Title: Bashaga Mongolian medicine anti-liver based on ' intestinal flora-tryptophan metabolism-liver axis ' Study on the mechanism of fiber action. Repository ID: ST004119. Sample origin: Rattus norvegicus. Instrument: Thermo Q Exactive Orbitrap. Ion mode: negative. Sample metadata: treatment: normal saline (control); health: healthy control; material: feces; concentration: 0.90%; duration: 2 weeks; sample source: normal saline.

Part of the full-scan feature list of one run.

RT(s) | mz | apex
181 | 261.124 | 8.0e4
181 | 263.140 | 7.8e4
181 | 266.104 | 6.4e4
181 | 392.183 | 5.6e4
181 | 330.066 | 5.2e4
181 | 298.130 | 5.0e4
181 | 350.172 | 4.5e4
183 | 226.108 | 4.2e5
183 | 243.171 | 2.8e5
183 | 472.277 | 1.8e5
183 | 295.049 | 1.7e5
183 | 223.061 | 1.7e5
183 | 409.281 | 1.7e5
183 | 289.112 | 1.3e5
183 | 239.056 | 1.1e5
183 | 257.067 | 9.5e4
183 | 333.156 | 7.8e4
183 | 242.103 | 7.7e4
183 | 275.104 | 7.3e4
183 | 246.143 | 6.7e4
183 | 275.060 | 6.0e4
183 | 335.126 | 5.6e4
183 | 496.267 | 5.3e4
185 | 461.185 | 4.1e5
185 | 149.027 | 4.1e5
185 | 363.159 | 3.9e5
185 | 161.047 | 3.6e5
185 | 301.130 | 3.5e5
185 | 274.033 | 3.4e5
185 | 350.969 | 3.2e5
185 | 242.022 | 3.2e5
185 | 425.103 | 2.7e5
185 | 281.107 | 2.6e5
185 | 321.101 | 2.4e5
185 | 289.998 | 2.4e5
185 | 357.214 | 2.2e5
185 | 281.070 | 2.1e5
185 | 279.091 | 2.0e5
185 | 147.032 | 2.0e5
185 | 134.060 | 1.9e5
